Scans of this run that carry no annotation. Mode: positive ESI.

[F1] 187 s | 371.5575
m/z 70.066/18%|84.083/38%|86.098/33%|125.073/25%|127.089/20%|129.104/100%|130.068/21%|131.120/12%|132.103/14%|144.104/25%|159.095/50%|161.132/26%|181.102/13%|197.132/18%|242.155/21%|243.139/22%|256.150/50%|258.188/49%|272.183/17%|284.146/56%|285.150/12%|369.223/24%

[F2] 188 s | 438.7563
m/z 84.082/22%|86.098/35%|103.058/10%|110.073/25%|115.089/14%|120.082/100%|129.104/86%|130.054/18%|136.078/61%|148.063/21%|159.094/12%|162.026/10%|179.054/11%|183.153/13%|197.132/13%|198.130/14%|203.084/9%|226.123/26%|244.139/13%|256.172/14%|292.172/18%|391.245/25%

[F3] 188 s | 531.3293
m/z 70.066/23%|86.098/29%|115.089/27%|129.105/30%|169.137/100%|175.123/27%|185.169/83%|197.133/29%|198.129/38%|213.165/20%|226.124/87%|233.134/24%|239.156/18%|240.140/21%|243.151/18%|286.158/18%|354.222/30%|356.202/19%|383.214/69%|400.241/65%|425.261/49%|524.332/22%

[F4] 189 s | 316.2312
m/z 84.082/3%|86.098/100%|87.102/4%|120.083/8%|129.105/7%|130.068/6%|132.084/17%|132.105/52%|133.107/3%|142.068/4%|144.084/16%|146.063/33%|147.066/3%|157.137/40%|159.095/36%|170.063/9%|185.132/8%|188.075/88%|189.078/5%|203.143/21%|205.101/9%|258.189/6%

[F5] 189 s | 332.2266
m/z 86.098/42%|112.089/13%|115.056/18%|115.088/12%|120.084/16%|129.103/14%|130.068/34%|132.084/84%|132.104/43%|142.067/32%|144.084/18%|158.096/12%|159.094/74%|160.097/11%|170.064/100%|171.066/12%|173.132/37%|175.121/18%|201.128/14%|219.139/32%|246.160/21%|271.182/15%

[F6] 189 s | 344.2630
m/z 70.066/15%|72.082/10%|84.083/4%|86.098/99%|120.083/4%|125.110/7%|132.105/20%|136.077/4%|142.125/15%|152.111/14%|169.138/6%|183.153/11%|185.169/49%|187.148/29%|197.133/5%|199.185/5%|211.147/4%|215.144/10%|229.160/100%|230.163/13%|233.155/22%|245.192/9%

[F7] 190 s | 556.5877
m/z 70.067/16%|86.098/25%|115.089/14%|129.105/48%|169.137/21%|173.133/100%|175.123/19%|198.129/25%|201.128/24%|216.103/23%|216.140/23%|226.124/51%|233.133/16%|239.156/12%|240.140/12%|286.159/11%|354.223/18%|383.214/40%|400.241/44%|425.262/20%|524.333/11%|530.307/12%

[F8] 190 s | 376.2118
m/z 70.067/21%|84.046/29%|84.082/23%|86.098/51%|110.073/100%|111.076/9%|116.072/12%|120.083/51%|129.105/66%|166.065/16%|166.090/11%|176.121/20%|181.064/13%|187.148/8%|197.133/41%|215.142/10%|226.087/11%|226.126/19%|235.123/11%|243.139/11%|244.138/12%|263.146/47%

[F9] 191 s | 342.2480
m/z 70.066/16%|86.098/14%|183.153/10%|211.149/3%|229.160/100%|230.163/11%

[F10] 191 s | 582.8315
m/z 86.098/13%|120.082/11%|129.104/18%|136.078/74%|137.079/10%|143.121/11%|147.080/31%|169.137/18%|181.101/46%|187.147/45%|197.133/11%|199.186/10%|215.143/13%|244.135/100%|245.137/15%|292.136/22%|411.199/17%|411.248/13%|428.277/12%|454.243/11%|482.238/28%|581.305/16%

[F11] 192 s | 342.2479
m/z 70.067/24%|86.098/16%|98.062/3%|120.084/4%|129.106/3%|183.154/8%|185.167/3%|211.148/3%|229.160/100%|230.164/8%

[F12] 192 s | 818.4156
m/z 120.083/8%|169.137/21%|197.133/23%|217.138/18%|221.134/5%|245.135/24%|249.115/23%|326.180/38%|327.183/6%|346.185/15%|396.187/10%|423.234/7%|457.220/6%|475.231/14%|493.242/100%|494.246/26%|542.312/5%|570.307/8%|622.288/13%|623.288/5%|671.356/7%|818.414/97%

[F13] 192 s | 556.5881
m/z 70.067/15%|86.098/26%|115.089/12%|120.082/15%|129.105/32%|136.078/19%|173.133/50%|183.154/18%|201.126/13%|211.149/17%|212.108/42%|216.104/14%|216.140/14%|226.124/27%|229.161/100%|230.162/13%|309.154/14%|325.198/17%|383.214/18%|400.241/19%|440.261/20%|553.350/18%

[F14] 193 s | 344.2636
m/z 70.067/15%|72.082/25%|73.087/3%|84.082/4%|86.098/100%|87.102/4%|110.072/7%|120.083/7%|129.105/8%|132.104/13%|159.093/3%|183.154/31%|184.155/4%|185.169/64%|186.172/3%|211.148/5%|213.165/11%|229.161/23%|230.163/5%|231.175/16%|232.180/3%|245.191/4%

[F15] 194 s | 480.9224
m/z 84.047/20%|84.082/10%|86.098/20%|110.073/26%|120.082/49%|129.105/49%|130.053/28%|136.079/100%|137.082/10%|146.120/12%|147.079/16%|169.138/18%|181.064/10%|181.103/14%|191.122/10%|197.134/21%|217.087/34%|217.139/21%|226.124/12%|243.141/12%|244.136/9%|245.083/20%

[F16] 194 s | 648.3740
m/z 86.098/31%|105.068/18%|140.073/21%|158.085/18%|173.132/20%|185.097/20%|187.148/17%|201.128/28%|203.107/24%|213.092/37%|215.144/20%|216.103/100%|228.138/22%|231.104/28%|233.155/35%|242.156/29%|285.126/86%|302.176/22%|303.139/69%|398.215/28%|431.271/19%|517.272/15%

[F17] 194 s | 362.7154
m/z 70.067/12%|84.084/10%|86.098/24%|110.075/7%|119.053/11%|120.083/32%|129.105/27%|133.064/8%|136.078/100%|137.080/7%|147.119/11%|157.112/15%|166.091/14%|173.133/14%|183.153/11%|204.141/20%|217.136/13%|225.176/11%|242.203/17%|253.127/8%|270.198/14%|351.210/10%

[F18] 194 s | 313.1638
m/z 84.082/28%|85.085/2%|86.099/6%|88.042/5%|103.056/10%|107.050/2%|120.083/100%|121.087/6%|129.105/35%|130.106/2%|131.052/2%|138.131/7%|166.090/6%|172.080/2%|175.091/2%|183.154/13%|185.097/2%|197.169/3%|200.074/3%|200.179/4%|210.166/4%|228.175/2%

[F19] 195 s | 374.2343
m/z 70.066/16%|84.046/14%|84.083/17%|86.098/17%|91.056/9%|115.088/11%|119.052/14%|120.083/14%|129.105/100%|132.105/10%|136.079/91%|147.047/11%|197.133/16%|210.165/19%|226.125/12%|242.159/9%|243.141/9%|254.156/10%|256.171/20%|275.146/8%|292.174/20%|340.195/25%

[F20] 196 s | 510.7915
m/z 86.098/14%|102.057/9%|110.073/26%|115.090/10%|129.104/8%|132.105/7%|155.096/20%|159.080/7%|201.129/12%|226.125/21%|227.109/12%|231.178/8%|249.106/13%|266.132/40%|305.142/13%|323.154/34%|324.158/7%|355.170/13%|408.246/30%|409.250/8%|436.242/100%|437.246/24%

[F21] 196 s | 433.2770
m/z 84.047/10%|86.098/70%|110.073/78%|120.083/25%|129.104/33%|132.104/25%|136.079/46%|143.121/22%|159.096/27%|171.117/16%|173.132/100%|187.149/19%|188.075/34%|201.128/39%|215.144/25%|233.157/29%|243.140/13%|251.158/11%|253.099/20%|267.117/11%|366.188/27%|423.214/15%

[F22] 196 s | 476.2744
m/z 84.083/14%|86.099/46%|102.057/9%|110.073/48%|120.083/100%|121.086/10%|129.105/34%|132.104/14%|136.079/20%|155.084/10%|185.169/17%|187.149/20%|195.093/13%|197.134/19%|201.130/13%|215.143/11%|233.171/12%|243.140/31%|244.140/9%|258.150/14%|261.166/8%|308.178/10%

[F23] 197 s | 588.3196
m/z 70.067/10%|120.084/7%|166.091/29%|167.093/3%|169.138/94%|170.141/10%|181.102/17%|197.134/72%|198.137/8%|199.113/4%|209.098/23%|210.101/3%|227.108/3%|229.124/3%|263.146/100%|264.149/17%|298.185/4%|326.180/58%|327.184/11%|374.182/10%|392.193/10%|588.319/24%

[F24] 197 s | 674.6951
m/z 84.046/29%|86.098/55%|102.057/33%|110.073/56%|129.105/60%|132.080/28%|132.105/83%|197.133/47%|201.111/78%|229.107/70%|243.116/50%|243.141/100%|342.191/31%|419.216/28%|437.226/60%|502.266/28%|508.266/49%|511.274/36%|559.798/33%|587.322/29%|625.320/45%|636.329/45%

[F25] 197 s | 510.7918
m/z 70.067/17%|86.099/36%|110.074/40%|120.083/23%|129.105/34%|136.079/20%|155.095/18%|159.081/30%|199.112/33%|201.128/24%|204.140/27%|226.124/34%|227.109/65%|266.131/43%|305.142/16%|323.155/38%|326.180/22%|355.172/17%|408.247/39%|409.221/19%|436.242/100%|437.245/24%

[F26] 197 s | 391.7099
m/z 70.067/21%|84.084/26%|86.098/25%|104.054/23%|110.073/17%|120.083/100%|129.104/80%|130.067/34%|132.083/25%|136.079/37%|159.097/61%|170.065/14%|172.079/13%|175.092/19%|183.118/13%|187.092/13%|201.128/41%|216.119/13%|217.139/26%|226.160/35%|234.131/19%|310.187/27%

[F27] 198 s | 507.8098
m/z 70.067/28%|84.083/27%|86.097/61%|102.057/26%|110.074/67%|120.084/29%|129.105/84%|131.085/28%|136.079/77%|143.121/26%|155.094/27%|187.147/33%|199.111/36%|201.128/32%|204.140/29%|226.124/27%|227.109/72%|233.136/53%|266.131/50%|323.155/35%|408.246/40%|436.243/100%

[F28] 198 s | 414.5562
m/z 70.067/27%|84.046/28%|84.083/25%|86.098/48%|102.056/22%|110.074/100%|120.083/34%|129.105/87%|131.121/15%|136.042/28%|139.054/19%|157.064/16%|166.065/18%|176.123/26%|181.065/37%|197.134/17%|217.088/41%|226.124/25%|235.127/17%|244.133/19%|251.157/19%|263.146/92%

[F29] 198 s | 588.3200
m/z 70.067/11%|86.098/5%|120.084/11%|129.107/5%|136.078/6%|166.091/26%|169.138/73%|170.141/8%|181.101/15%|197.134/60%|198.137/8%|199.112/5%|209.097/18%|229.126/4%|263.147/100%|264.150/16%|287.158/4%|326.180/42%|327.182/9%|374.182/9%|392.192/6%|588.320/14%

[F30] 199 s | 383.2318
m/z 84.083/13%|86.098/22%|101.072/8%|104.055/7%|120.083/100%|121.087/10%|129.105/59%|166.091/24%|167.086/22%|184.113/9%|205.102/19%|222.130/11%|228.177/24%|232.118/9%|240.143/7%|249.166/11%|257.167/8%|267.152/9%|285.164/19%|295.186/8%|312.211/10%|356.239/32%

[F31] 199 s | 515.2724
m/z 86.099/19%|104.055/30%|120.083/100%|129.105/31%|130.069/14%|147.117/17%|153.106/17%|171.118/15%|181.101/19%|201.111/34%|206.105/44%|217.141/14%|229.106/26%|248.168/34%|251.128/79%|252.131/18%|279.123/14%|282.153/18%|288.144/17%|349.219/20%|446.274/60%|447.277/20%

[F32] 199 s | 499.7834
m/z 86.098/56%|110.074/100%|118.089/17%|120.083/64%|129.106/24%|136.079/20%|155.084/24%|159.117/17%|178.138/13%|205.124/26%|223.164/14%|233.170/31%|235.126/28%|251.158/18%|261.167/21%|274.137/14%|284.131/39%|371.168/19%|398.231/47%|399.232/11%|470.236/13%|488.249/55%

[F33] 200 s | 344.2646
m/z 70.069/2%|72.083/22%|84.082/3%|86.099/100%|87.102/8%|110.075/11%|120.082/6%|129.106/4%|132.104/9%|133.106/3%|136.079/3%|146.122/4%|163.079/3%|164.088/2%|185.122/4%|185.170/78%|186.175/5%|197.072/4%|213.166/9%|231.178/13%|243.178/6%|269.169/4%

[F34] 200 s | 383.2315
m/z 84.083/8%|86.099/14%|104.055/7%|110.074/10%|120.084/100%|121.086/12%|129.105/46%|136.078/9%|139.089/7%|166.091/13%|167.082/9%|184.112/9%|205.103/13%|206.105/10%|228.177/15%|239.158/8%|249.169/8%|285.164/15%|295.187/8%|312.212/10%|356.239/20%|357.238/7%

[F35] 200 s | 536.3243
m/z 70.067/12%|86.098/57%|120.083/21%|129.105/36%|131.121/87%|132.105/18%|136.079/100%|167.087/14%|169.140/23%|185.097/12%|197.133/14%|208.103/24%|214.161/15%|225.130/32%|233.103/15%|242.157/81%|246.131/16%|247.115/21%|295.173/32%|326.186/15%|405.223/18%|407.238/15%

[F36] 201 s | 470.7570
m/z 86.098/34%|129.106/11%|130.053/13%|131.121/24%|136.079/100%|137.081/11%|165.059/10%|182.086/10%|183.118/12%|183.154/26%|197.137/10%|200.144/12%|211.150/12%|215.147/14%|228.140/14%|229.163/13%|235.150/10%|242.157/33%|243.143/16%|268.174/15%|299.148/11%|351.212/12%

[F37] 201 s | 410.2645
m/z 70.068/4%|84.082/4%|86.099/18%|91.056/4%|110.074/24%|119.052/6%|120.084/14%|129.106/10%|130.068/6%|136.079/100%|137.081/6%|152.082/3%|157.102/4%|159.094/9%|175.121/4%|181.139/4%|204.141/4%|227.116/5%|229.160/5%|237.141/5%|249.166/16%|256.153/3%

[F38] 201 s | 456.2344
m/z 70.067/15%|84.083/14%|102.057/10%|104.056/13%|120.084/17%|129.105/100%|130.109/9%|136.079/14%|140.074/9%|167.086/90%|168.088/10%|185.097/71%|217.139/43%|226.161/67%|227.164/9%|233.102/41%|244.172/10%|245.136/15%|293.157/10%|310.185/44%|407.241/45%|408.244/11%

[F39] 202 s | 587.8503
m/z 86.098/10%|110.074/45%|132.105/9%|141.069/27%|158.097/99%|159.099/9%|186.092/100%|187.096/9%|199.186/12%|212.109/15%|226.125/22%|227.183/10%|235.125/10%|268.137/16%|279.153/16%|285.164/48%|286.168/9%|295.149/9%|313.160/22%|348.213/42%|349.215/10%|543.330/18%

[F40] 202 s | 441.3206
m/z 70.067/10%|86.098/15%|120.083/6%|136.079/3%|183.154/100%|184.157/11%|199.186/9%|211.150/41%|212.152/6%|227.182/5%|229.161/6%|231.176/12%|324.239/4%|326.218/2%

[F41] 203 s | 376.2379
m/z 70.067/11%|72.083/10%|86.098/100%|104.055/15%|120.084/78%|121.087/7%|124.114/7%|129.105/9%|166.089/22%|169.138/14%|172.120/46%|173.123/7%|183.155/6%|185.170/92%|186.172/6%|213.166/16%|217.143/63%|218.146/9%|229.161/80%|230.164/10%|245.135/6%|265.161/21%

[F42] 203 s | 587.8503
m/z 86.098/19%|110.074/51%|129.105/10%|132.106/12%|136.079/25%|141.069/22%|158.097/100%|186.093/84%|199.186/21%|212.109/16%|226.125/18%|227.182/16%|233.155/12%|235.126/10%|268.136/12%|279.153/13%|285.163/39%|295.148/10%|313.159/22%|344.193/12%|348.212/34%|543.330/14%

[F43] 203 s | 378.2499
m/z 70.066/11%|72.083/10%|86.098/46%|87.102/4%|103.056/5%|110.073/4%|120.084/100%|121.088/7%|129.106/7%|132.104/4%|166.091/18%|172.119/8%|176.112/10%|183.152/7%|185.170/42%|213.164/4%|217.142/13%|221.133/6%|229.161/77%|230.162/12%|233.155/5%|265.162/5%

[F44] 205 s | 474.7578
m/z 84.047/17%|86.099/64%|87.058/18%|120.084/87%|129.105/15%|136.078/16%|157.138/100%|166.090/35%|185.134/51%|197.134/23%|215.147/16%|216.104/53%|226.089/33%|228.140/26%|231.119/16%|244.100/66%|276.142/15%|277.129/20%|299.181/36%|328.139/17%|357.188/32%|428.228/23%

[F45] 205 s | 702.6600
m/z 70.067/17%|86.099/15%|115.088/12%|129.105/26%|130.053/92%|147.080/100%|169.138/15%|173.133/71%|183.155/14%|197.134/13%|201.128/32%|216.101/19%|216.140/12%|226.124/39%|354.224/26%|356.205/10%|357.222/12%|425.263/22%|470.793/12%|503.263/11%|524.336/16%|643.392/13%

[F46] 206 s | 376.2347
m/z 70.067/27%|84.081/4%|86.098/16%|110.073/14%|120.084/79%|121.087/8%|129.104/5%|166.064/5%|166.093/4%|169.138/7%|183.154/17%|209.146/4%|217.141/16%|220.116/4%|223.163/4%|229.161/100%|230.165/9%|237.140/10%|245.135/5%|263.146/41%|264.152/5%|350.225/5%

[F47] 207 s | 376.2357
m/z 70.067/26%|86.098/24%|103.055/7%|104.055/11%|110.074/20%|120.084/100%|121.088/8%|124.114/6%|129.105/6%|166.066/10%|166.090/10%|169.137/16%|172.120/21%|183.155/17%|207.131/8%|211.150/6%|217.143/31%|219.155/6%|229.162/59%|235.126/30%|263.148/68%|264.150/10%

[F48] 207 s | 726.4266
m/z 70.067/18%|86.099/17%|129.105/17%|130.053/38%|136.079/23%|147.081/65%|169.139/94%|170.142/18%|173.134/27%|183.154/24%|185.171/100%|197.134/57%|198.131/36%|213.165/40%|226.125/70%|310.220/18%|354.227/42%|357.227/19%|425.266/52%|496.342/22%|524.336/54%|621.400/24%

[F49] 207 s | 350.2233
m/z 84.083/12%|86.099/31%|110.074/100%|120.083/18%|129.105/24%|130.070/16%|132.083/20%|136.077/6%|138.069/5%|144.085/17%|146.063/8%|159.096/49%|166.067/14%|167.099/6%|170.066/10%|178.140/6%|195.095/12%|199.187/5%|223.161/6%|225.176/5%|234.133/7%|251.156/15%

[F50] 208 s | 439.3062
m/z 70.066/16%|86.099/20%|98.062/4%|110.075/5%|116.074/22%|120.083/4%|126.058/6%|129.105/7%|136.080/6%|155.159/3%|169.139/3%|183.154/100%|184.158/15%|185.167/3%|197.133/4%|211.151/88%|212.153/9%|229.162/27%|230.165/4%|324.238/11%|326.218/9%|439.305/5%

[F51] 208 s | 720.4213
m/z 70.067/32%|84.047/24%|86.099/28%|101.073/29%|129.105/41%|155.086/17%|169.138/18%|173.134/100%|183.153/20%|198.131/18%|200.110/81%|201.093/89%|201.129/58%|216.105/23%|218.120/48%|226.126/50%|354.225/57%|356.205/19%|425.267/40%|470.793/28%|524.334/27%|717.413/19%

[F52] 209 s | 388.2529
m/z 70.068/12%|84.082/15%|86.098/28%|110.072/15%|120.083/91%|121.090/13%|124.079/19%|129.106/100%|130.110/16%|141.105/21%|143.121/10%|166.091/21%|169.104/30%|180.108/65%|181.110/34%|196.151/11%|211.153/12%|224.183/11%|230.159/22%|254.137/11%|325.199/14%|343.243/17%

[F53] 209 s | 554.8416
m/z 86.099/35%|120.084/66%|129.106/100%|136.079/75%|159.097/25%|165.059/34%|166.090/33%|182.087/42%|183.155/48%|200.146/35%|211.150/31%|213.093/30%|292.141/66%|293.121/43%|312.166/21%|313.233/26%|326.217/21%|329.732/33%|339.213/31%|458.295/22%|476.300/64%|477.304/21%

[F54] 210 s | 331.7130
m/z 86.099/76%|98.025/14%|110.026/33%|112.089/35%|113.109/42%|115.090/17%|120.083/66%|141.105/70%|155.121/43%|158.098/15%|166.090/35%|175.123/91%|183.118/22%|183.143/23%|185.109/17%|200.143/19%|253.173/59%|263.147/19%|270.200/16%|288.211/100%|305.169/72%|322.197/90%

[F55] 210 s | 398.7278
m/z 70.068/7%|84.046/10%|86.099/16%|91.056/5%|115.088/5%|119.051/7%|120.085/5%|123.047/9%|129.106/5%|136.079/100%|137.082/9%|143.122/13%|165.059/22%|182.088/15%|183.154/28%|211.149/10%|228.175/4%|247.117/8%|249.167/26%|277.162/10%|292.143/4%|293.122/6%

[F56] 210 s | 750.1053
m/z 70.067/21%|86.098/24%|169.137/100%|185.170/98%|197.134/45%|198.129/27%|200.107/50%|201.092/46%|213.166/45%|218.119/40%|226.126/89%|233.135/27%|310.223/29%|354.223/47%|355.173/43%|425.262/35%|454.243/29%|524.336/56%|525.339/19%|585.339/47%|621.388/19%|706.379/24%

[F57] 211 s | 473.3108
m/z 70.068/14%|84.047/12%|86.098/50%|110.072/18%|120.084/100%|121.086/12%|129.105/91%|130.053/72%|136.079/41%|147.080/24%|183.118/17%|183.153/14%|199.185/11%|200.143/10%|201.127/17%|207.119/19%|215.143/10%|226.125/14%|229.128/14%|235.114/10%|244.136/13%|444.264/16%

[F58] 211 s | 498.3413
m/z 70.067/4%|86.098/7%|120.083/3%|127.089/45%|128.092/4%|129.105/3%|136.078/3%|155.085/100%|156.088/9%|183.154/8%|185.168/3%|211.148/3%|231.176/5%|240.177/18%|241.179/2%|250.161/2%|268.171/24%|269.173/4%|339.248/8%|367.243/3%

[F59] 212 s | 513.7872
m/z 70.067/5%|110.074/11%|120.083/10%|136.078/100%|137.082/9%|155.085/28%|156.080/55%|157.083/5%|183.153/16%|217.139/41%|218.141/7%|235.150/23%|240.176/5%|245.134/13%|252.141/12%|263.146/5%|269.167/7%|337.232/30%|338.236/7%|365.227/19%|366.225/18%|423.245/19%

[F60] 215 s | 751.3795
m/z 136.077/14%|166.089/19%|169.136/16%|197.131/21%|209.095/14%|233.132/27%|261.127/53%|262.132/8%|263.144/79%|264.147/13%|326.176/55%|327.180/10%|342.187/7%|360.198/29%|361.201/7%|374.179/9%|392.188/13%|461.248/22%|489.243/100%|490.245/27%|588.313/12%|751.379/95%

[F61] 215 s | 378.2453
m/z 70.066/4%|72.082/6%|91.055/3%|103.055/3%|120.082/100%|121.086/7%|129.103/2%|136.077/15%|169.137/4%|197.131/3%|219.151/18%|231.170/3%|261.129/4%

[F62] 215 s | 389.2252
m/z 86.097/29%|119.049/5%|120.082/13%|129.105/5%|130.067/39%|132.081/21%|136.078/9%|138.094/5%|142.065/5%|144.084/6%|158.098/24%|159.094/100%|160.096/13%|170.063/36%|171.067/6%|180.105/62%|181.106/7%|185.109/8%|199.183/9%|213.105/10%|230.133/6%|241.100/5%

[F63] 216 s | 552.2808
m/z 70.066/4%|84.045/4%|101.072/4%|119.049/4%|136.077/100%|137.080/10%|165.056/13%|182.083/18%|183.151/24%|197.130/4%|211.146/13%|247.111/8%|268.168/16%|292.133/10%|293.119/11%|299.142/49%|300.146/10%|327.138/24%|328.141/5%|351.207/10%|369.216/6%|426.208/4%

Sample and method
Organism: Mus musculus
MS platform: impact
Method: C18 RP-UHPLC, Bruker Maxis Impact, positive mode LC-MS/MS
